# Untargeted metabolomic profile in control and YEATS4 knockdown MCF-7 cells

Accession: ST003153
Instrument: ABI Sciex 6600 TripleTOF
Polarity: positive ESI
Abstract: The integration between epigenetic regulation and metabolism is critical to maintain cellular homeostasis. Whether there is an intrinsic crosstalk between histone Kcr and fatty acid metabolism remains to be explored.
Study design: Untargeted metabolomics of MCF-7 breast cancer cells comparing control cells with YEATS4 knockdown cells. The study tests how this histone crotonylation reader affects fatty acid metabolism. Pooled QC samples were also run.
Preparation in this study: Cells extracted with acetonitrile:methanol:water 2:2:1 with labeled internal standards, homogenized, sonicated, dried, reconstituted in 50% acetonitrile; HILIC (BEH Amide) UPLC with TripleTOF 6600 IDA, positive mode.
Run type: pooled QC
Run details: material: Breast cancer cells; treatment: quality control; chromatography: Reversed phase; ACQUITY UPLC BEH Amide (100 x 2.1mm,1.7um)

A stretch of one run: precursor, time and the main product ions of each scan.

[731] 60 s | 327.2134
SMALL PEAKS [below 10%] | 45.037,52.057,77.004,79.942,80.977,85.899,89.060,100.139,107.092,122.138,123.088,124.092,124.949,125.907,133.089,137.100,139.079,140.087,165.083,174.959,201.780,215.036,219.178,226.965,233.035,235.056,256.101
BIG PEAKS [above 50% of base peak] | 98.988

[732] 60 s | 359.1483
MID-SIZE PEAKS [10-50%] | 41.975,45.034,48.935,58.975,92.066,98.997,100.876,103.087,104.072,117.065,130.949,183.038,238.247,270.297,271.102,303.943,322.841,332.675,349.022,51.977,52.995,55.042,268.309
BIG PEAKS [above 50% of base peak] | 243.091,73.027,87.046,285.118,342.112

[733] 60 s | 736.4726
SMALL PEAKS [below 10%] | 187.087,311.273,60.086,86.099,98.983,104.114,108.945,223.098,359.267,544.943,704.552,718.576,719.533
MID-SIZE PEAKS [10-50%] | 185.078,595.487,186.087
BIG PEAKS [above 50% of base peak] | 184.079

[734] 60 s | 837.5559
SMALL PEAKS [below 10%] | 383.369,384.801,385.281,385.894,389.696,399.458,400.940,402.737,416.684,417.014,423.404,430.326,432.839,439.225,442.125,442.660,444.380,456.192
MID-SIZE PEAKS [10-50%] | 595.487,73.097,117.091,141.957,185.082,263.066,661.092,776.368
BIG PEAKS [above 50% of base peak] | 184.085,736.593

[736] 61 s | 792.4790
SMALL PEAKS [below 10%] | 185.086,650.540,737.555,765.502,775.566,86.097,130.092,339.293,603.570,649.533,760.626,311.283,609.420,652.581,682.378,733.470,774.592,790.115
MID-SIZE PEAKS [10-50%] | 184.081
BIG PEAKS [above 50% of base peak] | 651.558

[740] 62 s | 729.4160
SMALL PEAKS [below 10%] | 575.533,670.469,588.536,86.098
MID-SIZE PEAKS [10-50%] | 185.080
BIG PEAKS [above 50% of base peak] | 184.077

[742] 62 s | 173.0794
SMALL PEAKS [below 10%] | 72.047,76.025,83.049,117.061,129.073,130.071,131.070,142.875,156.081,158.089,104.042,104.881,105.078,105.963,106.859,107.896,108.013,111.050,112.985
MID-SIZE PEAKS [10-50%] | 145.082,91.056,128.056,146.066,173.077,74.031,103.036,171.062
BIG PEAKS [above 50% of base peak] | 118.066

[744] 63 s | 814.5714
SMALL PEAKS [below 10%] | 54.952,68.928,76.974,129.060,133.094,137.033,167.841,181.848,197.181,213.820,284.969,297.834,300.320,310.124,313.735,319.140,320.085,355.013,369.858,409.876,418.502,444.190,471.034,503.094,504.324,523.676
MID-SIZE PEAKS [10-50%] | 174.991
BIG PEAKS [above 50% of base peak] | 184.079

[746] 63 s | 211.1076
MID-SIZE PEAKS [10-50%] | 102.994,106.021,109.041,109.963,111.038,115.838,117.106,123.017,128.881,129.963,132.076,138.150,146.037,146.843,148.051,150.062,152.072,153.847,154.039,156.897,161.079
BIG PEAKS [above 50% of base peak] | 95.089,133.103,134.068,167.069,177.028,184.104,194.079

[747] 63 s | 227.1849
MID-SIZE PEAKS [10-50%] | 69.072,100.114,209.172,55.052,79.059,113.115,134.065,211.098,97.063,99.078,101.859,105.068,106.146,111.090,112.021,116.129,120.029,128.993,135.087,139.113,139.872,141.113,146.947,153.952,157.001
BIG PEAKS [above 50% of base peak] | 227.183,96.079,114.096

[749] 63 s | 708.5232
SMALL PEAKS [below 10%] | 86.099
MID-SIZE PEAKS [10-50%] | 185.083,186.083
BIG PEAKS [above 50% of base peak] | 184.079

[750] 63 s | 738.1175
SMALL PEAKS [below 10%] | 311.270,596.492,186.083,494.025,623.926,695.490,87.105,94.988,95.088,109.124,112.043,164.017,187.083,211.012,228.154,313.287,329.011,372.376,439.019,446.429,453.721,472.514,476.346,514.419
MID-SIZE PEAKS [10-50%] | 184.081,185.083
BIG PEAKS [above 50% of base peak] | 597.512,708.567

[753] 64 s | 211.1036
SMALL PEAKS [below 10%] | 194.079,59.048,134.065,152.078,184.098,70.068,79.053,90.986,136.080,148.048,150.058,151.091,156.807,161.077,174.816,193.066,40.976,45.027,110.017,111.086,111.882,113.037,117.853,117.991,119.089,120.976,122.064
BIG PEAKS [above 50% of base peak] | 211.104

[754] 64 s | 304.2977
SMALL PEAKS [below 10%] | 88.078,91.053,113.063,55.055,56.051,69.072,256.276,43.056,57.068,60.047,70.066,74.062,78.941,83.086,85.103,86.095,103.041,106.094,111.124,118.089,122.089,172.102,182.156,209.911,212.241,229.291
MID-SIZE PEAKS [10-50%] | 286.289
BIG PEAKS [above 50% of base peak] | 304.298

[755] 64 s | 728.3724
SMALL PEAKS [below 10%] | 587.526,545.474,146.988,86.099
MID-SIZE PEAKS [10-50%] | 669.483
BIG PEAKS [above 50% of base peak] | 184.079

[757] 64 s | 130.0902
SMALL PEAKS [below 10%] | 68.052
BIG PEAKS [above 50% of base peak] | 70.067

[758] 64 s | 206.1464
SMALL PEAKS [below 10%] | 43.019,56.015,67.056,94.067,95.052,96.084,103.060,106.066,124.080,146.067,152.114,188.136,44.050,45.031,46.031,50.008,102.051,105.956,120.055,120.839
MID-SIZE PEAKS [10-50%] | 41.039,57.036,58.068,69.073,74.026,85.067
BIG PEAKS [above 50% of base peak] | 70.066,76.077

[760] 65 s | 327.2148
SMALL PEAKS [below 10%] | 215.030,57.074,62.964,70.069,71.087,80.976,88.080,102.098,106.088,123.088,124.089,133.092,153.076,228.099,120.999,122.067,124.939,131.958,135.010,137.994,138.953,139.942,144.055
MID-SIZE PEAKS [10-50%] | 89.062,45.035,256.281
BIG PEAKS [above 50% of base peak] | 98.986,274.283

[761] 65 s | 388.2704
SMALL PEAKS [below 10%] | 111.047,71.089,101.064,371.246,57.071,83.052,87.045,131.079,194.878
MID-SIZE PEAKS [10-50%] | 133.092,45.035,129.055,177.120
BIG PEAKS [above 50% of base peak] | 89.062

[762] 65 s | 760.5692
SMALL PEAKS [below 10%] | 185.083
BIG PEAKS [above 50% of base peak] | 184.081

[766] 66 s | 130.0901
SMALL PEAKS [below 10%] | 77.041
BIG PEAKS [above 50% of base peak] | 70.067

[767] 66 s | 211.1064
SMALL PEAKS [below 10%] | 134.066,130.068,43.019,59.055,66.036,67.057,103.057,106.948,123.084,152.066,155.131,162.085,163.095,166.141,167.066,183.083,196.116,197.868,117.050,120.118,121.100,122.087,124.050,126.934
MID-SIZE PEAKS [10-50%] | 70.066,194.077,184.092
BIG PEAKS [above 50% of base peak] | 211.108

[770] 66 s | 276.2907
MID-SIZE PEAKS [10-50%] | 41.039,42.036,43.057,57.073,58.073,70.062,81.988,84.082,88.079,89.081,90.084,101.066,102.098,108.095,233.178,59.068,117.892,119.958,120.883,121.078,121.871,127.999,131.890,133.079
BIG PEAKS [above 50% of base peak] | 258.278,107.093,71.071,106.089

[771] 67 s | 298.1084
SMALL PEAKS [below 10%] | 61.010,97.030,75.027
BIG PEAKS [above 50% of base peak] | 136.065

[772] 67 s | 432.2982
SMALL PEAKS [below 10%] | 135.085,139.062,142.923,143.076,143.948,153.180,156.897,163.049,166.137,169.048,182.058,184.199,188.182,189.836,206.028,206.924,212.003
MID-SIZE PEAKS [10-50%] | 45.035,119.090,177.122,87.043,99.045,102.129,150.893,298.353
BIG PEAKS [above 50% of base peak] | 89.064,133.089,136.064

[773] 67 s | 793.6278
SMALL PEAKS [below 10%] | 372.105,372.872,376.850,383.204,390.284,400.861,405.158,408.040,409.747,410.399
MID-SIZE PEAKS [10-50%] | 184.077,651.547,775.565,185.083,130.088,291.923,339.300,341.070,441.959,610.394,622.439,672.468,691.135,727.054,737.524,738.551,744.533
BIG PEAKS [above 50% of base peak] | 652.555

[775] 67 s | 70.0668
MID-SIZE PEAKS [10-50%] | 45.038,53.014,64.399,64.987,43.057,43.945,49.072,54.011,56.387,57.788,58.052,58.317,58.772,60.517,62.681,63.781,64.743,64.854,65.328,66.050,67.255,67.872
BIG PEAKS [above 50% of base peak] | 70.068

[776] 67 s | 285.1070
MID-SIZE PEAKS [10-50%] | 47.923,81.076,109.105,130.111,137.072,156.072,159.098,183.123,192.947,223.126,239.059,248.759,253.080,255.817,184.186,184.795,185.114,187.043,189.055,189.171,191.054,192.116,196.091,196.234
BIG PEAKS [above 50% of base peak] | 186.102,214.114,242.106,268.104

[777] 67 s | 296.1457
SMALL PEAKS [below 10%] | 57.035,81.056,102.041,103.023,115.044,121.063,131.073,136.075,150.088,167.917,189.008,203.105,215.903,249.181,261.111,264.965,267.099,271.224,291.084,194.132,194.914,195.075,197.052,198.834
MID-SIZE PEAKS [10-50%] | 59.051,149.024,87.045
BIG PEAKS [above 50% of base peak] | 164.096

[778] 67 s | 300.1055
SMALL PEAKS [below 10%] | 137.067,282.292,63.007,67.057,83.088,115.038,138.071,177.114,252.267,43.022,55.058,61.008,69.032,72.047,73.062,77.018,79.059,93.072,105.009,107.077,119.036,123.056,141.825,147.977
MID-SIZE PEAKS [10-50%] | 133.092
BIG PEAKS [above 50% of base peak] | 89.061,136.064,45.034

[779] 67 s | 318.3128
SMALL PEAKS [below 10%] | 45.033,101.920,102.095,47.006,57.889,59.015,72.079,85.103,90.046,91.954,92.996,94.972,105.044,109.066,113.055,119.128,132.101,140.998,147.083,148.087,154.979
MID-SIZE PEAKS [10-50%] | 88.078,57.070,89.060,136.069,300.298
BIG PEAKS [above 50% of base peak] | 256.267,318.309

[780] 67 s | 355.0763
SMALL PEAKS [below 10%] | 153.012,273.104,318.314,77.096,94.914,141.070,148.092,169.068,197.070,245.109,256.274,257.098,70.008,85.014,87.035,113.855,121.884,122.075,145.069,154.053,161.090,165.956,181.069,187.054,193.005
MID-SIZE PEAKS [10-50%] | 355.076,274.116
BIG PEAKS [above 50% of base peak] | 261.032

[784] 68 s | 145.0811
SMALL PEAKS [below 10%] | 103.959,116.058,47.046,53.033,55.044,56.982,58.977,65.910,68.041,72.931,74.026,77.016,77.912,88.926,104.999,108.844,109.984,115.151,117.055,129.054,130.174,130.833
MID-SIZE PEAKS [10-50%] | 91.055,118.066,128.053,131.968,145.082
BIG PEAKS [above 50% of base peak] | 62.930

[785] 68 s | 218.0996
SMALL PEAKS [below 10%] | 129.047,144.082,147.058,74.026,83.052,91.059,128.059,137.077,146.062,155.065
MID-SIZE PEAKS [10-50%] | 118.068
BIG PEAKS [above 50% of base peak] | 145.082

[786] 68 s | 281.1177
SMALL PEAKS [below 10%] | 58.073,81.048,107.088,136.067,145.084,165.088,203.049,99.034,100.059,101.055,102.038,108.057,109.078,110.899,111.115,114.149,119.988,122.876,124.088,130.066,131.092,134.125,135.072
MID-SIZE PEAKS [10-50%] | 151.033,150.035,122.078,149.031
BIG PEAKS [above 50% of base peak] | 123.085

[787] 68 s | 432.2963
SMALL PEAKS [below 10%] | 136.046,147.136,149.036,154.948,158.036,159.095,164.063,169.125,169.970,173.026,175.110,181.032,186.928,190.808,195.130,201.032,205.001
MID-SIZE PEAKS [10-50%] | 45.034,87.045,177.116,57.953,129.054,199.145,206.244,415.291,415.403
BIG PEAKS [above 50% of base peak] | 89.061,133.090

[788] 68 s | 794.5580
MID-SIZE PEAKS [10-50%] | 767.459,776.561,185.080,478.355,555.479,606.398,777.564,195.244,203.041,208.016,210.005,218.274,223.775,225.958,280.279,285.294,286.035,299.760,306.875,307.947,312.321,312.994,316.860,321.313,324.348,326.275
BIG PEAKS [above 50% of base peak] | 653.580,184.076

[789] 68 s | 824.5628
MID-SIZE PEAKS [10-50%] | 794.593,807.548,97.124,113.147,122.873,472.438,480.383,744.591,765.525,772.571,773.716,197.894,205.015,208.949,226.781,227.931,234.873,299.116,301.144,303.042,305.214,308.095,318.350,320.993,323.991,328.793
BIG PEAKS [above 50% of base peak] | 184.081,806.606

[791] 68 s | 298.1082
SMALL PEAKS [below 10%] | 61.012,75.028
BIG PEAKS [above 50% of base peak] | 136.066

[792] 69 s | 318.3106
SMALL PEAKS [below 10%] | 102.093,70.065,148.094,300.313,119.040,147.092,212.247,282.275,42.036,43.055,45.035,55.056,57.073,71.087,74.062,75.026,97.030,112.920,118.045,132.105,136.966,151.837,166.870,204.814
MID-SIZE PEAKS [10-50%] | 88.078
BIG PEAKS [above 50% of base peak] | 318.312,256.274,136.067

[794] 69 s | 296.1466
SMALL PEAKS [below 10%] | 87.047,59.050,136.067,149.031,150.079,43.018,57.036,89.062,103.023
BIG PEAKS [above 50% of base peak] | 164.098

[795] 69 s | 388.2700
SMALL PEAKS [below 10%] | 177.118,87.046,101.061,71.087,111.049,371.241,57.072
MID-SIZE PEAKS [10-50%] | 45.034,129.057
BIG PEAKS [above 50% of base peak] | 89.061,133.089

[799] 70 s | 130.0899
BIG PEAKS [above 50% of base peak] | 70.067

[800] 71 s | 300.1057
SMALL PEAKS [below 10%] | 133.089,137.071,63.008,77.024,138.068
MID-SIZE PEAKS [10-50%] | 89.061,45.034,70.067
BIG PEAKS [above 50% of base peak] | 136.066

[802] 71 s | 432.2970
SMALL PEAKS [below 10%] | 415.274,131.070,117.091,221.149
MID-SIZE PEAKS [10-50%] | 45.035,177.116
BIG PEAKS [above 50% of base peak] | 89.062,133.089

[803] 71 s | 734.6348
SMALL PEAKS [below 10%] | 186.081
MID-SIZE PEAKS [10-50%] | 185.082
BIG PEAKS [above 50% of base peak] | 184.079

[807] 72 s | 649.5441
SMALL PEAKS [below 10%] | 54.079,61.056,76.996,81.074,97.106,105.071,119.087,133.105,149.141,162.148,212.751,240.038,252.140,300.737,303.103,311.246,322.291,339.073,339.826,388.280,409.060,481.730,533.707
MID-SIZE PEAKS [10-50%] | 93.073,508.461,185.080
BIG PEAKS [above 50% of base peak] | 649.537,184.076

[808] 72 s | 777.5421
SMALL PEAKS [below 10%] | 185.084,623.538,679.529,775.254,86.103,98.131,105.975,114.892,125.001,140.015,141.887,143.888,151.081,167.936,168.869,175.830,193.782,206.202,246.890,256.772,267.314,290.936,323.744,399.773,406.078,412.247
MID-SIZE PEAKS [10-50%] | 759.611
BIG PEAKS [above 50% of base peak] | 184.081

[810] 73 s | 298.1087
SMALL PEAKS [below 10%] | 61.013
BIG PEAKS [above 50% of base peak] | 136.067

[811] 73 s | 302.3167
SMALL PEAKS [below 10%] | 254.296,61.011,81.072,95.089
MID-SIZE PEAKS [10-50%] | 60.045,284.305
BIG PEAKS [above 50% of base peak] | 136.067

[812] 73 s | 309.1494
SMALL PEAKS [below 10%] | 54.036,87.050,124.091,124.869,152.081,176.084,188.076,221.199,238.104,252.917,279.144,131.888,132.823,133.053,135.082
MID-SIZE PEAKS [10-50%] | 123.082,122.079,175.102,309.150,149.089,81.047,83.051,98.988,144.052,166.101,219.130
BIG PEAKS [above 50% of base peak] | 193.111,117.038
